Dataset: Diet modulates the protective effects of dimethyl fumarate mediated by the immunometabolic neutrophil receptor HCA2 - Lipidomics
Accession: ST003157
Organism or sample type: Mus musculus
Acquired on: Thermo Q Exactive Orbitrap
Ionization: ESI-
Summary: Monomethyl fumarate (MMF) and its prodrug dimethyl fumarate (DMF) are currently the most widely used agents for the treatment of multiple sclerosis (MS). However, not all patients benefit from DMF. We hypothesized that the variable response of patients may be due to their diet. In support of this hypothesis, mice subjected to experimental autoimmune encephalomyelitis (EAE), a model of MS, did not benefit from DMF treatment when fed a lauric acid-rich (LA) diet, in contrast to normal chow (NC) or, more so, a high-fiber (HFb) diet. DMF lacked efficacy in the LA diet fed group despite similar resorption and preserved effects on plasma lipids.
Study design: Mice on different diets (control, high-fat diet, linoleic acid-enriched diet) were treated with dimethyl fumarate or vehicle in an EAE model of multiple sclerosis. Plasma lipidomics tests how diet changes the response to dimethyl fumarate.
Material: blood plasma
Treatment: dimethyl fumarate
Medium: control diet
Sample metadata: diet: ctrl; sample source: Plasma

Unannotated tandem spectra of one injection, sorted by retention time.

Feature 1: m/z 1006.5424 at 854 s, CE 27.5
77.973:14 91.973:53 112.987:35 283.244:62 327.234:100 369.277:16 492.346:30 710.687:17 802.579:36 919.703:16

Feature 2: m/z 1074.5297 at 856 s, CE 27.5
91.975:82 112.987:71 113.035:20 184.874:20 257.177:21 283.244:54 327.231:100 555.187:23 802.576:92 899.537:26 916.568:23

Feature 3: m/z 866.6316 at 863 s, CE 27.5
63.968:6 80.897:7 91.976:39 145.182:8 197.199:8 259.245:8 296.099:8 301.869:8 303.233:100 331.223:11 458.360:8 502.371:9 520.378:19 617.033:10

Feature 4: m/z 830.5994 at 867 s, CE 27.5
57.976:10 91.977:35 279.233:100 283.264:37 327.235:23 365.056:13 553.787:14 723.189:14

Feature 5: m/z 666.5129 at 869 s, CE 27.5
78.959:11 91.976:26 152.997:46 158.957:7 241.218:100 288.293:41 361.996:9 377.209:20 395.220:12 420.867:7 488.868:9

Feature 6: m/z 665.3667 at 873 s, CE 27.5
59.023:37 62.094:29 91.972:94 91.979:100 113.115:33 126.929:34 139.138:34 141.117:32 145.813:30 241.217:38 619.359:73 621.369:85 641.712:42 657.293:36

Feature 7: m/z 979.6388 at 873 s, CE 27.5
84.914:7 91.973:9 91.977:14 112.987:100 375.818:7 397.386:8 783.637:10

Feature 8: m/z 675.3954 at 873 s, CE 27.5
54.953:24 82.107:26 91.977:100 113.996:34 165.010:34 308.790:35 467.782:32 638.996:39

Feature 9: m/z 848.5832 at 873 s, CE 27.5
64.084:6 91.974:14 262.983:7 331.264:100 545.509:8 618.357:8 808.099:9

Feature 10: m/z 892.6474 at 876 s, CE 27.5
88.953:17 91.975:91 105.043:20 173.785:24 197.184:20 217.868:23 274.834:24 283.243:37 327.232:100 412.239:22 522.390:36

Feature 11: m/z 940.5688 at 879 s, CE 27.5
91.977:43 95.941:10 108.930:10 112.987:12 118.969:11 283.243:42 303.234:47 327.234:100 494.361:37 643.113:12 674.765:11 804.593:44

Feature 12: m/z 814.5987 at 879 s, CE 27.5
71.014:3 89.025:3 91.976:12 101.026:3 113.921:3 118.963:3 233.278:4 279.233:100 606.585:5 814.608:5

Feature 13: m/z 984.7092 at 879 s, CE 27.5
91.976:40 100.996:8 169.833:10 283.264:38 303.233:100 575.206:10 632.699:10 660.764:16 766.553:11 785.790:10

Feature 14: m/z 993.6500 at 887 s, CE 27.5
89.896:1 91.973:3 91.979:2 112.987:100 123.155:1 131.033:1 146.128:1 168.045:3 180.974:2 187.791:1 261.324:1 283.006:1 492.598:1 729.131:1 753.967:1 797.655:21 968.520:1

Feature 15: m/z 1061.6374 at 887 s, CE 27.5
91.972:4 91.978:4 109.083:2 112.987:100 140.920:2 144.907:2 180.975:7 797.660:4

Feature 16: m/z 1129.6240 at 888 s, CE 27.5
85.901:3 91.976:24 112.987:100 126.987:4 168.952:4 180.974:19 248.960:11 779.557:4

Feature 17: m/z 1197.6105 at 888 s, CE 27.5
91.976:43 112.987:100 121.136:9 180.974:18 248.961:22 254.961:9 263.228:10 327.855:10 353.145:11 413.797:10 527.062:10 778.689:11

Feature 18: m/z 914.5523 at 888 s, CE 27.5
91.977:48 98.993:13 179.110:13 245.113:15 303.232:100 492.345:31 514.020:13 778.570:24

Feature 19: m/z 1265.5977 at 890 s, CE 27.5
91.976:62 96.010:40 112.987:100 212.850:50 248.962:51 273.936:44 414.423:49 436.501:55 856.946:52 1071.416:63

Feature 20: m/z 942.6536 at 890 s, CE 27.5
75.054:20 91.974:63 129.977:100 234.742:20 762.835:24 798.651:30 894.683:24

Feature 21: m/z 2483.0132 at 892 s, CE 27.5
209.940:2 219.399:2 288.484:2 314.198:2 392.429:2 509.998:2 524.742:2 797.655:100 798.656:18 1135.942:2 1234.711:3 1235.009:3 1617.015:3

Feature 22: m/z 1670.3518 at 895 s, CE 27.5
168.044:13 797.499:2 797.655:100 798.502:2 798.658:85 798.815:2 879.033:1 932.672:1 1534.629:1

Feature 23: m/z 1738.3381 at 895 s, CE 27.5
120.305:3 124.140:2 128.158:2 168.044:11 209.429:3 284.319:3 497.646:4 797.654:100 798.658:55 1106.990:4

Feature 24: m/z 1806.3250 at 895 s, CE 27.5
149.324:5 166.752:6 168.622:6 219.192:8 230.984:7 328.014:7 375.801:8 387.404:10 797.652:100 798.659:51 918.047:9 976.950:11 1034.270:9 1224.061:10 1417.896:11

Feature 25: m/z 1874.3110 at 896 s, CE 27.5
180.974:13 397.430:15 423.132:15 797.654:100 798.669:22 1165.458:18 1212.186:18 1321.882:20

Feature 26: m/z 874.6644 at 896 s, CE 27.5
61.988:100 81.929:4 91.975:21 168.044:5 189.865:4 211.246:5 303.233:11 387.399:4 615.201:4 681.704:5 682.462:5 797.654:14

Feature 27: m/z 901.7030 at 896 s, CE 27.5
65.892:9 74.079:9 82.055:9 89.025:100 91.974:41 91.979:17 168.044:19 369.931:13 525.574:12 797.654:92

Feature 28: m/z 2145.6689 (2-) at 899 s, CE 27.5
323.840:36 351.674:34 383.451:44 397.002:32 403.614:36 404.753:37 410.798:32 533.781:33 601.442:38 615.309:47 797.655:100 917.066:42 1023.092:48 1044.273:45 1331.047:51 1370.584:46 2123.098:55 2278.458:55 3470.022:58

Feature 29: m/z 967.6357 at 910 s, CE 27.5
80.975:2 91.973:6 91.979:4 112.987:100 144.995:2 168.044:2 180.974:2 288.197:2 399.971:2 499.985:2 771.641:15

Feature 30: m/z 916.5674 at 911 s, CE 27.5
91.977:40 102.958:5 129.978:18 149.155:5 173.934:4 182.034:4 247.171:4 303.233:100 340.783:5 494.365:14 780.593:32 821.625:6 893.708:6

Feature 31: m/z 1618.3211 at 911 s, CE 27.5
149.172:3 168.043:7 173.281:3 207.900:4 272.740:4 338.757:4 682.048:6 712.218:5 771.639:100 1083.367:5

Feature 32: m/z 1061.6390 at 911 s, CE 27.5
79.013:7 91.974:33 112.987:100 294.747:9 570.138:8

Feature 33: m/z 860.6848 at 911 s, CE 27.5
91.972:7 91.977:17 144.894:5 168.044:15 255.233:6 281.248:38 283.265:39 309.280:100 311.296:17 422.913:6 508.339:6 713.617:7 800.662:40 802.882:6

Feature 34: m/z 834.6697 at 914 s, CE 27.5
78.959:2 86.076:2 91.977:10 168.043:15 255.233:20 283.264:100 311.295:7 384.763:2 453.075:2 474.661:2 478.342:2 508.345:4 772.641:3 773.644:3 774.649:27

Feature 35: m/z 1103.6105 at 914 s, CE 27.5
76.903:4 91.973:9 91.978:5 112.987:100 180.974:13 221.155:25 236.106:39 237.110:6 248.960:13 286.989:5 293.176:14 461.384:4 508.498:6 577.399:4 950.948:5 962.696:6

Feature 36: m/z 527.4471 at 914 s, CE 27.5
51.046:1 52.003:1 91.977:7 97.006:1 461.823:1 527.447:100

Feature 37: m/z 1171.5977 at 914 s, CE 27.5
91.972:13 91.978:29 112.987:100 136.929:9 180.974:18 247.292:8 248.961:21 455.139:9 540.979:10 921.351:10

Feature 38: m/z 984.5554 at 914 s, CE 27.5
91.976:72 102.958:15 129.977:25 142.101:13 148.174:16 190.176:14 250.740:14 303.232:100 461.080:16 494.361:17 780.598:30 874.655:18 955.900:16

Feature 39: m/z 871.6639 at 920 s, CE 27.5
61.988:100 91.973:5 91.979:4 150.934:2 304.761:2 544.961:3 797.665:3 839.119:3

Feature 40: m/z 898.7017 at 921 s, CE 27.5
89.025:100 91.975:24 384.023:7 628.526:7 688.641:10 738.487:8 804.996:8
